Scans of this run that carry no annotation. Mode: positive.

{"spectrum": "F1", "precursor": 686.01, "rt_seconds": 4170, "mz": [233.175,234.178,251.185,255.231,285.009,291.216,299.062,313.199,331.207,355.070,359.029,360.027,361.026,367.267,380.245,389.252,409.265,413.263,438.286,446.384,447.292,448.295,460.355,461.367,467.308,505.334,506.337,563.376,564.375,621.418,622.419,679.459,680.463,683.434,684.440], "intensity": [100.0,13.8,13.0,18.2,22.5,22.8,15.3,11.9,18.3,21.4,33.6,16.5,13.5,13.5,16.9,36.7,13.3,14.1,14.7,33.3,47.6,16.0,24.7,18.2,17.6,58.1,12.9,50.3,15.0,44.4,18.4,62.7,22.9,18.3,20.5]}

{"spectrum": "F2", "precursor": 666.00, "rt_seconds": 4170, "mz": [149.023,157.122,159.138,175.133,176.136,225.042,227.200,233.174,285.012,313.198,331.209,359.028,360.028,371.240,389.250,390.255,409.266,429.282,439.203,440.206,445.276,447.292,448.295,487.324,495.266,496.268,503.319,505.334,506.336,561.362,563.376,564.378,619.402,621.418,622.420,663.440], "intensity": [24.1,46.3,10.1,100.0,10.5,9.5,14.6,42.5,14.7,19.0,21.1,54.3,11.0,10.2,59.2,10.3,11.7,12.9,17.3,9.7,13.1,65.7,11.1,10.2,29.8,17.4,11.4,64.6,11.2,11.3,53.4,13.7,10.8,54.3,13.3,12.5]}

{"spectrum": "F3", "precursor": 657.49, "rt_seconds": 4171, "mz": [149.023,157.122,158.126,159.138,173.117,175.133,176.137,177.113,215.164,227.201,228.203,233.175,234.178,251.184,255.157,291.217,301.140,309.227,331.208,367.268,371.240,389.251,413.268,445.277,447.293,448.297,505.334,506.336,563.375,564.382,582.248,603.410,619.402,621.418,622.420,655.335], "intensity": [11.3,44.7,5.2,9.2,5.5,100.0,11.2,2.2,4.3,52.2,8.6,49.1,6.2,7.6,2.5,8.6,4.6,7.8,5.2,6.2,2.0,16.5,7.2,2.1,18.5,4.8,20.5,4.5,16.9,2.5,5.2,2.1,2.5,19.8,5.5,5.1]}

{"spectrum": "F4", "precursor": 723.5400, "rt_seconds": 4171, "mz": [157.122,159.138,175.133,176.136,184.073,233.175,291.213,313.198,331.210,367.269,371.239,389.251,409.267,413.265,414.269,429.283,438.286,447.293,448.294,467.310,467.811,495.264,496.329,496.831,503.318,505.335,506.338,525.351,563.377,564.377,603.407,621.418,622.425,679.460,680.462,721.474], "intensity": [36.0,9.2,100.0,10.9,9.7,41.6,7.9,7.2,9.0,8.5,7.3,28.9,7.7,18.3,6.1,6.1,7.7,38.6,6.9,10.2,6.3,7.9,7.3,6.1,8.3,36.4,7.4,8.1,37.3,7.3,7.9,38.6,10.2,39.7,10.2,27.1]}

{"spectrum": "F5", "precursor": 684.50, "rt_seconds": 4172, "mz": [149.023,157.122,159.138,167.034,173.117,175.133,176.136,225.042,227.201,233.175,236.149,251.185,285.009,291.215,299.061,309.227,355.069,359.028,360.028,389.250,413.266,442.354,446.384,447.293,447.387,448.296,460.358,505.335,506.337,525.350,563.377,564.379,621.419,622.425,679.460,680.463], "intensity": [56.0,40.5,8.2,6.6,5.7,100.0,9.7,8.3,5.7,44.3,6.8,6.5,13.2,9.6,8.8,5.7,11.9,25.9,5.9,20.3,8.9,7.7,29.4,23.8,7.4,5.7,18.0,23.1,6.5,6.3,20.0,8.4,22.4,11.0,31.6,10.4]}

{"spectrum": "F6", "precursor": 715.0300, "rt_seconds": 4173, "mz": [149.023,150.027,157.122,159.138,167.034,173.117,175.133,176.136,177.055,215.164,227.201,228.203,233.175,236.149,291.217,309.225,325.270,367.269,389.251,413.267,447.292,505.333,563.376,564.378,621.420,622.422,679.460,680.465,713.516], "intensity": [46.1,4.2,25.0,7.1,4.5,2.4,62.0,6.2,5.2,2.2,100.0,5.9,24.6,3.5,5.3,4.5,4.1,2.1,9.1,8.5,13.8,13.9,12.9,2.3,13.7,2.2,16.8,4.2,4.2]}

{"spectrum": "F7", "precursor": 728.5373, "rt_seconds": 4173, "mz": [157.122,159.138,167.034,175.133,176.137,184.074,227.200,233.175,255.232,291.216,313.198,331.209,340.357,389.250,390.256,413.266,447.292,448.297,505.335,506.335,563.376,564.378,621.418,622.420,679.458,680.466,726.164,726.500], "intensity": [33.3,10.1,8.5,100.0,8.7,8.6,5.6,44.1,6.4,7.9,9.1,9.4,10.6,26.5,6.7,8.9,31.6,14.4,26.9,11.7,24.7,12.7,21.9,13.7,22.9,15.0,7.6,7.7]}

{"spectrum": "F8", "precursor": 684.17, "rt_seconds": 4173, "mz": [149.023,157.122,159.138,175.133,176.136,233.175,236.149,285.009,291.216,293.136,299.063,331.209,355.068,359.028,389.250,413.264,442.352,446.384,447.293,447.387,448.295,460.357,467.310,496.330,505.334,506.334,525.349,563.376,564.378,603.407,621.417,622.418,661.448,679.460,680.465,681.463], "intensity": [61.6,43.9,10.8,100.0,11.7,45.1,9.7,19.5,11.2,10.3,9.3,10.7,11.6,26.3,32.9,12.5,14.7,39.1,42.5,14.6,12.6,28.4,11.1,6.5,42.1,12.7,11.0,32.6,9.6,6.3,45.4,13.0,11.0,41.1,17.9,14.4]}

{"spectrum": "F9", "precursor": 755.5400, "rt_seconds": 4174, "mz": [157.122,175.133,176.136,233.175,255.157,313.198,331.208,371.240,389.251,390.255,413.264,429.280,445.278,447.293,448.296,487.323,503.319,505.334,506.337,561.358,563.376,564.381,619.401,621.418,622.421,661.450,677.448,679.460,680.462,719.491,735.483,737.503,738.505], "intensity": [26.8,80.3,10.6,38.3,11.1,24.0,28.7,19.3,90.6,16.8,12.1,14.3,12.4,99.3,22.5,11.6,12.0,100.0,26.0,12.7,96.8,28.9,19.2,93.3,34.6,11.3,16.1,83.9,36.8,11.7,15.1,72.9,34.6]}

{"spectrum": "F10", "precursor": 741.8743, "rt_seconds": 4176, "mz": [157.122,159.138,175.133,176.136,184.073,227.200,233.175,239.094,285.009,291.216,299.061,300.062,301.141,344.976,359.028,380.246,389.250,413.266,414.269,438.286,447.293,448.297,467.309,496.329,505.333,506.337,525.350,563.376,564.379,621.418,622.417,679.460,680.465,737.502,738.503,739.507], "intensity": [40.4,11.6,100.0,10.9,16.7,13.7,43.4,10.6,12.1,10.2,46.4,13.0,19.2,11.1,23.7,10.8,29.9,72.0,15.1,14.0,39.2,10.5,12.5,12.8,41.2,9.3,12.2,37.3,12.4,37.7,12.0,49.2,16.7,49.4,21.7,20.9]}

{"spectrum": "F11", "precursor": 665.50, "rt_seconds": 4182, "mz": [149.023,157.122,159.138,173.117,175.133,176.136,215.164,225.043,227.201,233.174,278.283,291.215,309.226,313.198,331.210,359.028,367.268,383.142,389.251,409.266,438.285,439.203,440.206,447.293,467.309,487.325,495.265,496.268,505.334,506.337,551.326,563.376,564.383,621.418,622.420,663.443], "intensity": [15.4,41.3,8.1,6.2,100.0,9.5,5.4,5.0,9.5,40.7,5.4,6.6,5.1,7.3,8.3,22.7,5.6,7.0,24.5,5.6,5.5,23.9,7.0,30.1,8.4,5.4,53.7,22.2,33.4,6.0,6.8,28.8,6.2,29.0,9.2,20.4]}

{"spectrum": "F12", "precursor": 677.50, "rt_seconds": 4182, "mz": [149.023,150.027,157.122,158.126,159.138,173.118,175.133,176.136,233.174,234.178,247.205,251.185,278.284,284.296,288.290,291.230,309.227,313.199,367.268,389.251,393.299,413.266,429.282,447.293,448.298,467.309,505.334,506.339,525.352,554.365,563.376,564.380,612.412,621.421,622.424,675.497], "intensity": [26.4,6.9,46.0,3.0,8.2,4.5,100.0,10.9,42.3,7.7,14.0,6.8,6.9,4.3,45.5,12.2,7.3,5.8,4.8,15.4,12.6,3.1,6.2,20.2,6.0,5.1,20.0,6.0,5.4,4.6,22.5,5.8,5.1,20.3,7.2,7.1]}

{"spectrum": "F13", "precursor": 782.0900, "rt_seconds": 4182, "mz": [175.133,233.175,281.172,301.141,313.197,331.209,371.241,389.250,393.297,394.299,409.265,413.266,414.270,429.285,438.289,445.276,447.292,448.295,467.307,503.320,505.335,506.339,525.351,561.356,563.376,564.379,603.410,619.401,621.418,622.419,679.460,680.465,737.502,738.506], "intensity": [28.2,15.1,4.4,10.3,4.6,7.3,4.9,17.6,100.0,8.3,3.9,45.7,4.7,3.4,4.0,3.4,22.6,3.5,5.6,3.9,23.8,4.6,4.8,3.9,24.8,4.6,3.8,4.0,25.1,5.8,26.1,6.8,23.9,7.9]}

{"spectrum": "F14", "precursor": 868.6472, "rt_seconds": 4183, "mz": [130.159,149.023,157.122,158.126,159.138,174.092,175.133,176.137,192.783,227.200,233.175,251.186,313.280,331.206,389.250,447.291,505.336,563.375,588.552,621.420,679.458,714.979,737.501,753.052,795.547,853.588], "intensity": [3.8,27.1,50.7,3.0,16.0,2.7,100.0,8.6,3.2,4.4,41.1,3.5,3.7,4.5,22.9,22.0,29.4,25.9,3.6,23.2,40.0,4.5,37.0,4.8,34.7,41.6]}

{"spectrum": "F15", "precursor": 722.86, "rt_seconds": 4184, "mz": [149.023,157.122,159.138,173.117,175.133,176.136,184.073,215.164,233.175,234.178,247.205,251.185,291.212,309.227,313.198,331.211,367.269,389.250,393.297,409.267,413.265,425.312,438.288,447.292,448.297,467.309,496.330,505.335,506.339,525.351,563.377,564.382,621.420,622.422,679.459,680.464], "intensity": [9.7,44.4,10.4,5.2,100.0,9.7,21.3,5.2,47.2,5.2,6.2,7.1,9.0,6.2,5.0,6.0,7.7,18.4,5.5,7.3,16.7,5.1,8.3,24.7,6.4,8.5,7.3,24.6,6.7,5.7,25.7,8.2,24.0,7.9,29.1,8.6]}

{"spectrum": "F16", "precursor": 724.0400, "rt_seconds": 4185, "mz": [157.122,175.133,233.175,313.198,331.209,371.239,389.251,413.267,438.287,447.293,448.294,467.309,496.330,503.320,505.334,506.340,525.351,545.365,561.360,563.377,564.377,603.408,619.405,621.418,622.421,661.452,677.445,679.460,680.464,719.488,721.472,722.476], "intensity": [44.0,100.0,43.7,15.7,21.3,11.6,58.7,18.4,10.4,76.7,10.9,14.4,8.4,10.4,73.2,15.2,12.4,10.9,12.5,69.7,14.6,8.3,12.0,66.6,17.5,10.3,8.3,65.7,19.4,13.0,24.6,20.6]}

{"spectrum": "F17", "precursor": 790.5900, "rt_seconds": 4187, "mz": [173.118,175.133,176.137,184.074,227.201,233.174,234.177,251.186,291.218,367.268,371.240,389.251,413.265,447.292,505.334,563.376,564.383,621.421,679.462,680.463,737.505,738.502,757.528,758.016,787.541,788.045,788.544,789.045], "intensity": [2.9,100.0,4.2,9.8,13.5,39.8,2.8,3.7,14.8,4.1,2.7,10.1,10.7,11.5,12.1,14.4,2.6,18.1,13.9,3.6,16.8,10.8,3.7,4.5,8.6,43.7,19.6,3.8]}

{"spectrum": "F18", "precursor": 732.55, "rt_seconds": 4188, "mz": [157.122,159.138,167.034,173.117,174.993,175.133,176.137,179.107,184.073,215.164,233.175,234.178,251.185,255.232,291.217,309.228,331.209,340.357,341.266,341.359,349.258,367.269,389.251,413.267,425.311,447.293,505.334,563.377,621.419,679.461,680.464,699.477,699.978,730.002,730.508,731.003], "intensity": [24.1,6.4,3.1,3.7,4.6,73.9,7.5,6.4,100.0,3.2,31.1,3.5,4.4,2.9,6.9,4.8,3.1,12.1,3.9,4.0,3.5,3.6,5.0,3.1,3.0,6.7,8.4,10.1,9.6,13.3,3.3,4.6,4.2,27.9,14.2,3.9]}

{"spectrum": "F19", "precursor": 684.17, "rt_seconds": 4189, "mz": [149.023,157.122,159.138,175.133,176.136,225.043,233.175,236.150,285.008,291.216,313.199,331.208,355.070,359.029,367.268,389.251,413.265,442.353,446.384,447.293,447.387,448.297,460.356,461.362,467.309,496.331,496.831,505.334,506.338,563.376,564.377,621.419,622.422,679.460,680.463,681.462], "intensity": [55.8,45.8,8.9,100.0,10.9,7.2,44.8,8.5,9.2,8.7,8.1,9.3,7.3,21.9,7.6,29.5,10.0,10.5,38.1,33.8,7.2,8.1,20.8,8.2,10.3,7.7,7.3,38.3,10.0,34.8,8.1,39.5,12.9,44.4,14.0,10.5]}

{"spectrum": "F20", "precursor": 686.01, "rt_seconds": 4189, "mz": [149.023,157.122,159.138,167.034,175.133,176.137,225.043,233.175,236.149,255.232,285.009,299.061,313.199,331.208,355.071,359.028,360.028,389.251,438.287,442.352,446.384,447.293,447.389,460.354,505.334,506.340,563.377,564.379,621.419,622.425,679.460,680.465,683.438,684.447], "intensity": [100.0,40.5,9.8,9.5,85.5,10.4,8.8,39.5,8.9,8.1,13.3,8.9,8.3,8.6,7.5,20.6,8.8,24.7,7.9,8.5,32.5,34.6,10.5,17.3,34.7,7.6,33.0,13.0,31.6,10.8,35.3,15.1,17.0,16.4]}

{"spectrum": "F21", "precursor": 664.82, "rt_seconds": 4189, "mz": [149.023,157.122,159.138,175.133,176.136,227.200,233.174,251.185,278.283,291.216,309.226,313.198,331.207,359.027,367.267,389.250,409.266,438.286,439.204,440.206,447.292,448.296,467.307,495.266,496.268,496.330,497.273,505.336,506.340,551.328,552.328,563.378,564.380,621.418,622.424,662.451], "intensity": [10.8,47.8,10.2,100.0,10.3,8.8,42.9,6.4,6.4,8.8,8.8,6.4,7.1,17.6,7.5,17.2,7.1,7.1,26.8,7.7,29.0,6.3,7.8,61.3,22.4,6.2,8.0,23.6,7.7,10.9,6.0,26.7,6.6,30.7,12.1,8.8]}

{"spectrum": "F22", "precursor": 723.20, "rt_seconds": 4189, "mz": [157.122,159.138,175.133,176.136,184.073,215.164,233.175,234.178,251.184,291.212,309.226,331.208,367.268,380.244,389.250,393.297,409.267,413.267,438.286,447.292,448.297,467.307,495.262,496.332,496.829,505.335,506.339,525.348,563.376,564.377,583.892,621.418,622.422,679.460,680.462,721.472], "intensity": [42.1,11.6,100.0,10.2,16.6,6.3,44.7,7.6,6.1,9.3,7.0,8.7,8.6,8.3,23.7,5.8,8.9,13.8,12.3,30.2,8.4,7.9,6.7,8.5,7.1,31.1,6.7,9.6,30.7,8.3,5.9,32.3,9.5,37.0,14.2,25.9]}

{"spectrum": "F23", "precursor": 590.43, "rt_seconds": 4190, "mz": [165.091,173.117,175.133,176.136,177.112,199.094,233.175,234.178,247.205,253.988,285.010,291.230,301.140,308.091,309.201,310.310,321.168,389.250,413.214,413.266,414.268,415.270,422.803,441.300,467.306,487.317,494.663,505.334,526.362,563.375,588.450], "intensity": [5.7,4.8,100.0,11.4,9.5,3.3,44.3,2.9,12.3,4.0,4.1,14.2,17.9,3.8,4.0,4.3,6.0,4.2,4.9,93.5,30.8,3.5,5.4,3.5,3.1,3.9,2.9,5.4,3.0,11.4,4.2]}

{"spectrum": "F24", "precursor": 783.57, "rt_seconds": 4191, "mz": [175.133,233.175,281.172,301.141,313.198,331.209,371.240,389.251,390.253,393.297,394.301,413.266,414.269,429.282,445.278,447.293,448.295,487.325,496.329,503.318,505.334,506.337,561.361,563.376,564.380,619.403,621.418,622.423,677.443,679.460,680.461,737.502,738.505], "intensity": [21.6,10.9,4.1,10.0,7.9,9.8,5.8,27.1,5.4,100.0,24.9,46.5,13.2,4.4,4.2,32.6,7.1,4.5,5.4,5.1,30.4,9.1,5.3,30.1,8.9,4.7,31.1,11.8,5.4,32.3,11.5,29.1,12.6]}

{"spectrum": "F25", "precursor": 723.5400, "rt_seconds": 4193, "mz": [157.122,159.138,175.133,176.136,184.073,215.164,233.175,234.179,291.212,309.227,313.199,331.210,367.268,371.241,389.251,409.266,413.266,429.281,438.287,447.293,467.309,487.325,496.331,505.334,506.338,545.364,561.359,563.376,564.381,619.402,621.418,622.420,679.460,680.463,721.472], "intensity": [46.8,10.0,100.0,9.5,8.7,7.2,47.5,6.9,8.4,8.8,7.7,10.0,7.7,7.0,29.4,8.2,16.6,6.4,8.7,39.2,9.3,7.2,7.3,35.1,7.0,6.6,6.3,38.2,6.4,5.8,39.8,10.5,40.1,12.1,30.2]}

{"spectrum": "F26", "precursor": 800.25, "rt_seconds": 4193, "mz": [167.034,168.037,175.133,233.175,279.157,389.249,409.266,413.267,438.287,445.274,447.292,467.307,487.325,496.331,496.832,505.338,525.346,554.367,563.376,564.381,612.914,621.418,622.420,679.463,680.462,699.470,737.500,738.504,739.502,795.548,796.541,797.548], "intensity": [100.0,10.9,23.5,13.0,2.6,10.1,8.7,2.2,3.6,2.2,13.2,7.2,2.1,3.7,2.4,13.0,3.0,3.8,10.4,3.1,2.3,13.7,3.8,13.6,3.7,2.6,16.5,8.8,2.5,18.4,8.6,13.0]}

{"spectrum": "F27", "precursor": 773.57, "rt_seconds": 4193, "mz": [175.133,176.137,184.073,215.164,233.175,251.186,291.216,301.141,313.197,331.210,371.239,383.204,383.313,384.207,389.251,413.266,414.269,415.273,447.293,448.296,487.324,505.335,506.338,561.363,563.376,564.378,621.418,622.420,677.442,679.461,680.468,735.478,737.503,738.503,771.488], "intensity": [100.0,10.5,14.6,6.8,51.8,5.9,7.1,25.7,9.1,9.9,6.0,56.0,7.0,13.0,27.1,99.9,33.5,5.8,33.9,6.6,6.4,37.8,6.7,6.3,34.8,6.4,38.8,9.3,7.8,35.4,10.5,6.2,33.1,12.0,31.9]}

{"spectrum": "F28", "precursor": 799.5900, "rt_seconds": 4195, "mz": [167.034,168.037,175.133,233.175,279.158,291.216,389.250,438.285,447.291,505.332,525.348,563.377,583.386,603.417,612.413,621.415,641.435,677.445,679.466,680.465,737.502,738.510,795.548,796.539,797.548], "intensity": [100.0,11.9,15.4,10.3,3.3,2.1,5.5,2.5,7.7,10.4,2.8,7.9,2.0,2.0,2.0,10.7,2.0,2.0,11.3,2.9,10.8,2.3,8.0,9.8,16.3]}

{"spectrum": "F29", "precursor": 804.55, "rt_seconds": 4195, "mz": [171.005,175.133,189.016,233.175,301.141,302.144,413.266,414.269,415.273], "intensity": [3.4,5.7,4.8,3.2,28.6,6.0,100.0,31.1,4.3]}

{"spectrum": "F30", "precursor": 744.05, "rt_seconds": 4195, "mz": [157.122,175.133,184.073,227.200,233.174,299.062,301.141,313.198,331.208,359.029,389.249,409.267,413.267,414.268,429.282,438.287,447.292,467.308,496.327,505.333,506.336,525.351,545.365,554.372,554.870,563.374,564.379,612.413,621.419,622.420,641.432,679.463,680.465,737.502,738.505], "intensity": [42.5,96.5,81.5,25.3,36.5,28.8,28.8,14.6,16.7,12.6,39.3,16.8,100.0,30.1,12.8,14.3,45.9,33.2,14.8,41.8,15.9,15.2,13.8,18.2,14.3,48.7,14.2,14.3,35.9,19.8,12.7,54.3,15.2,58.7,20.7]}

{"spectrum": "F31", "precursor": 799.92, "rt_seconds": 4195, "mz": [167.034,168.037,175.133,233.174,279.157,389.250,438.286,447.291,496.332,505.334,506.336,563.375,564.378,621.417,679.459,737.504,738.502,795.547,797.554], "intensity": [100.0,8.4,23.6,10.4,2.3,4.2,4.2,12.9,3.9,10.9,2.5,9.5,2.8,8.6,11.5,15.0,3.2,17.2,15.1]}

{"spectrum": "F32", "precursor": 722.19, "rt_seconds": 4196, "mz": [149.023,157.122,159.138,175.133,176.136,184.073,233.175,234.177,291.212,309.229,313.197,331.208,367.268,371.239,380.243,389.251,409.268,413.266,438.289,447.292,448.296,467.307,496.327,505.335,506.339,525.349,554.375,563.378,564.377,583.391,621.419,622.422,679.460,680.463,719.490,720.496], "intensity": [12.3,45.8,7.1,100.0,11.3,27.8,44.5,9.1,8.6,8.5,7.1,10.6,8.7,7.1,8.1,28.4,9.9,15.5,8.9,39.2,6.7,7.6,9.4,36.8,10.5,10.6,10.3,37.0,8.8,7.3,39.5,13.6,43.4,15.3,11.5,9.5]}

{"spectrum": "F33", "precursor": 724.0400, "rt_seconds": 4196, "mz": [157.122,175.133,176.136,233.175,291.213,313.198,331.209,371.240,380.245,389.250,409.267,413.265,429.280,447.293,448.295,467.306,487.325,496.327,503.319,505.334,506.338,525.350,561.359,563.376,564.380,583.391,621.418,622.422,661.450,677.442,679.460,680.462,719.491,721.474,722.475], "intensity": [39.3,100.0,12.8,49.8,9.6,18.5,21.9,13.3,9.6,64.4,11.9,21.3,11.0,83.5,12.7,12.1,14.0,15.3,11.4,70.8,16.7,13.8,12.7,70.1,14.7,10.4,71.3,18.7,12.0,11.1,68.5,21.9,10.0,20.9,20.0]}

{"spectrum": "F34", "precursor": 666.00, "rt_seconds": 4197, "mz": [149.024,157.122,159.138,175.133,176.136,225.043,227.200,233.175,285.009,313.198,331.209,359.028,360.028,367.268,371.240,389.251,390.255,429.282,438.289,439.203,447.292,448.296,495.266,496.268,503.319,505.334,506.339,545.364,561.360,563.377,564.381,619.401,621.419,622.423,663.438,664.449], "intensity": [10.6,48.4,9.7,100.0,10.3,11.7,8.2,41.4,9.7,17.6,16.3,45.0,11.7,10.1,11.0,55.0,8.7,8.4,8.4,16.5,63.5,9.3,35.4,24.4,11.1,54.5,10.2,9.6,8.4,49.9,12.6,8.8,50.1,11.9,14.8,14.8]}

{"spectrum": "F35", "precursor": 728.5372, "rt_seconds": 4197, "mz": [157.122,175.133,176.136,184.073,233.175,291.216,313.199,331.209,340.358,371.240,389.251,390.254,413.266,429.282,447.292,448.297,505.334,506.337,563.376,564.379,621.418,622.424,679.459,680.465,726.165,726.500,726.835], "intensity": [40.8,100.0,11.7,15.0,49.2,11.6,12.2,15.3,20.3,10.1,53.2,19.0,10.5,9.5,60.0,21.4,60.3,23.5,49.1,29.0,46.8,27.8,42.8,28.6,25.8,18.6,10.9]}

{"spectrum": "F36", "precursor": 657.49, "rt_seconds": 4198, "mz": [149.023,157.122,159.138,173.118,175.133,176.137,227.200,228.204,233.175,234.178,251.185,266.173,291.216,301.140,309.228,313.198,331.210,367.270,389.250,413.266,425.311,447.293,448.296,505.335,506.337,561.360,563.378,564.380,582.246,603.410,619.401,621.419,622.421,655.338], "intensity": [11.0,47.6,8.2,5.1,100.0,10.5,72.6,11.3,50.8,6.4,7.9,4.6,9.4,5.6,8.2,5.6,7.4,9.2,19.0,10.1,4.7,26.5,4.4,23.1,5.8,4.3,22.9,6.1,3.9,4.9,5.8,22.8,6.2,7.5]}

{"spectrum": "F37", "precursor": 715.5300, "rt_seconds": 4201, "mz": [149.023,150.027,157.122,158.126,159.138,167.034,173.117,175.133,176.137,177.055,227.201,228.204,233.175,234.179,251.185,291.216,309.227,313.199,331.209,367.270,389.251,413.268,425.310,447.291,448.296,487.324,505.334,506.339,563.376,621.420,622.422,679.460,680.469], "intensity": [47.6,4.1,26.2,3.3,7.2,5.1,2.1,61.4,5.7,3.3,100.0,11.1,32.2,4.1,3.6,4.3,4.1,4.1,4.9,3.4,11.2,5.3,3.3,18.6,3.5,3.5,13.4,2.0,16.0,15.6,5.3,15.3,6.1]}

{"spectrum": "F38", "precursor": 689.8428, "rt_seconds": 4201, "mz": [149.023,150.027,157.122,159.138,167.034,175.133,176.136,227.201,233.175,234.178,291.215,299.176,301.141,313.198,331.208,371.240,389.251,413.266,414.270,429.281,447.293,448.296,503.318,505.334,506.340,554.373,563.375,564.380,621.419,622.422,679.460,680.470,687.469,687.803,688.138], "intensity": [100.0,11.4,20.3,6.0,13.4,52.3,7.0,5.9,25.2,3.6,5.5,3.9,20.1,4.3,6.2,3.4,15.4,39.2,6.3,4.3,19.9,4.6,4.8,16.9,5.2,3.4,17.2,5.2,19.3,6.0,18.6,5.8,9.5,12.5,5.6]}

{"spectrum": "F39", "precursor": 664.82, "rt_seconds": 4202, "mz": [149.023,157.122,159.138,175.133,176.136,227.200,233.175,291.216,309.228,313.199,331.209,359.028,367.268,389.251,409.266,438.287,439.203,440.206,447.293,448.296,467.308,495.266,496.266,496.330,505.335,506.340,525.354,551.329,554.370,563.377,564.381,583.393,621.419,622.421,662.450], "intensity": [12.2,46.1,9.7,100.0,10.3,9.8,47.6,8.8,6.8,7.3,9.9,15.6,9.6,25.8,11.0,12.7,23.3,7.9,36.8,7.1,12.1,57.0,22.6,9.9,33.4,8.8,7.3,9.9,8.2,34.0,9.4,7.9,37.3,12.9,8.2]}

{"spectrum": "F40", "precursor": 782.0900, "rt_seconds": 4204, "mz": [175.133,233.175,281.171,301.141,313.199,331.210,371.237,389.250,393.297,394.301,409.266,413.266,414.268,438.285,447.293,448.296,467.309,487.326,496.328,503.320,505.334,506.338,525.350,554.369,563.377,621.418,622.419,641.936,679.460,680.465,735.491,737.503,738.502], "intensity": [30.3,12.0,4.3,11.8,6.1,6.8,4.7,18.0,100.0,7.4,3.5,46.9,4.4,5.6,22.1,3.5,3.5,4.1,4.8,4.5,24.4,4.1,5.8,4.1,23.0,24.9,5.7,3.6,23.6,7.1,4.3,24.6,6.8]}

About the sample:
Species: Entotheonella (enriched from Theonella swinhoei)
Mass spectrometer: Q Exactive
Dataset: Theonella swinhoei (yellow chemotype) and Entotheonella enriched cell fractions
